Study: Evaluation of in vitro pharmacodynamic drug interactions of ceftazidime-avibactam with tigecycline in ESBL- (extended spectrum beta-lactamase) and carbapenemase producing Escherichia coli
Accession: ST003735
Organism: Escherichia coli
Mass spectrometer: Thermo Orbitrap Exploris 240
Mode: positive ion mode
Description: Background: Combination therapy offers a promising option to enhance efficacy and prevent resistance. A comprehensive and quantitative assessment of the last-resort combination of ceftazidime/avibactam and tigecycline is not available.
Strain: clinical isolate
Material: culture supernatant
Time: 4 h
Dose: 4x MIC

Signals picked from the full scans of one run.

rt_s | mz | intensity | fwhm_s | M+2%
535 | 148.0603 | 8.7e5 | 6 | -
535 | 272.1603 | 7.6e5 | 10 | -
535 | 299.1001 | 6.8e5 | 11 | -
535 | 329.1817 | 5.5e5 | 12 | -
536 | 488.2862 | 2.4e6 | 15 | -
536 | 521.2813 | 2.2e6 | 5 | -
536 | 511.2370 | 1.4e6 | 12 | -
536 | 543.2630 | 1.2e6 | 6 | -
536 | 354.1632 | 1.1e6 | 5 | -
536 | 592.3182 | 8.1e5 | 4 | -
536 | 281.1129 | 7.7e5 | 10 | -
537 | 251.1407 | 3.6e6 | 9 | -
537 | 332.1814 | 2.4e6 | 6 | -
537 | 559.3806 | 2.3e6 | 8 | -
537 | 337.1479 | 2.3e6 | 6 | -
537 | 250.1444 | 9.2e5 | 9 | -
537 | 348.1762 | 8.9e5 | 12 | -
537 | 302.1820 | 6.3e5 | 10 | -
537 | 94.0619 | 5.7e5 | 10 | -
538 | 74.0599 | 3.2e6 | 4 | -
538 | 176.0916 | 1.5e6 | 5 | -
538 | 373.2805 | 1.3e6 | 21 | -
538 | 332.3309 | 1.1e6 | 150 | -
538 | 304.2996 | 9.3e5 | 116 | -
538 | 144.0630 | 5.6e5 | 13 | -
538 | 359.2500 | 5.4e5 | 9 | -
539 | 70.0650 | 4.6e6 | 5 | -
539 | 465.2068 | 8.0e5 | 11 | -
539 | 359.2794 | 5.4e5 | 9 | -
539 | 69.0334 | 5.2e5 | 8 | -
540 | 519.2289 | 1.2e6 | 5 | -
540 | 261.0901 | 1.0e6 | 8 | -
541 | 443.2245 | 2.0e6 | 8 | -
541 | 334.1394 | 1.4e6 | 9 | -
541 | 410.1920 | 7.3e5 | 13 | -
541 | 539.2816 | 7.0e5 | 12 | -
541 | 603.2543 | 5.8e5 | 7 | -
542 | 489.2550 | 3.6e6 | 6 | -
542 | 87.0439 | 1.4e6 | 8 | -
542 | 228.4163 | 1.3e6 | 11 | -
542 | 393.2492 | 9.0e5 | 18 | -
542 | 291.0973 | 8.5e5 | 17 | -
542 | 426.2456 | 7.8e5 | 17 | -
542 | 305.1083 | 6.7e5 | 8 | -
542 | 360.2618 | 6.5e5 | 13 | -
543 | 72.0806 | 3.1e6 | 6 | -
543 | 521.2810 | 2.8e6 | 5 | -
543 | 228.4187 | 1.1e6 | 9 | -
543 | 105.0675 | 5.2e5 | 10 | -
544 | 386.1920 | 8.3e5 | 15 | -
544 | 131.1177 | 7.1e5 | 115 | -
544 | 622.3284 | 6.5e5 | 8 | -
544 | 84.0806 | 5.7e5 | 7 | -
545 | 253.1181 | 4.1e6 | 6 | -
545 | 336.1915 | 1.6e6 | 13 | -
545 | 575.3027 | 1.6e6 | 6 | -
545 | 442.2294 | 1.1e6 | 12 | -
545 | 460.3126 | 1.1e6 | 31 | -
545 | 531.2768 | 9.3e5 | 6 | -
545 | 216.1421 | 5.6e5 | 53 | -
545 | 623.3498 | 5.2e5 | 17 | -
546 | 244.1290 | 1.7e6 | 7 | -
546 | 421.2553 | 1.2e6 | 6 | -
546 | 84.0442 | 1.0e6 | 9 | -
546 | 164.0293 | 8.1e5 | 7 | -
546 | 193.1314 | 6.2e5 | 7 | -
546 | 77.0699 | 6.1e5 | 4 | -
546 | 122.0856 | 2.2e6 | 12 | -
546 | 308.1238 | 1.6e6 | 11 | -
546 | 122.0863 | 1.5e6 | 14 | -
546 | 124.0787 | 1.2e6 | 7 | -
546 | 86.0599 | 1.0e6 | 13 | -
546 | 230.1579 | 8.2e5 | 88 | -
546 | 104.0681 | 7.7e5 | 8 | -
546 | 184.0714 | 7.0e5 | 8 | -
547 | 414.1980 | 1.6e6 | 10 | -
547 | 384.1739 | 1.5e6 | 15 | -
547 | 473.2350 | 1.4e6 | 6 | -
547 | 122.0875 | 1.1e6 | 4 | -
547 | 556.2718 | 7.1e5 | 7 | -
547 | 218.1151 | 6.7e5 | 6 | -
547 | 596.3028 | 6.6e5 | 17 | -
547 | 289.1867 | 5.8e5 | 6 | -
547 | 712.3612 | 5.7e5 | 8 | -
547 | 70.0638 | 5.6e5 | 10 | -
547 | 199.1075 | 5.3e5 | 7 | -
547 | 495.2167 | 5.3e5 | 6 | -
547 | 578.3027 | 5.3e5 | 10 | -
548 | 132.0653 | 3.6e6 | 5 | -
548 | 301.1503 | 2.2e6 | 8 | -
548 | 283.1397 | 1.6e6 | 9 | -
548 | 505.2323 | 1.0e6 | 6 | -
549 | 148.0774 | 6.8e5 | 20 | -
549 | 159.0762 | 5.1e5 | 9 | -
549 | 189.0868 | 5.1e5 | 15 | -
550 | 424.2075 | 2.0e6 | 7 | -
550 | 217.1292 | 1.9e6 | 11 | -
550 | 98.0599 | 6.9e5 | 8 | -
551 | 134.0810 | 2.1e6 | 8 | -
551 | 306.1657 | 6.4e5 | 11 | -
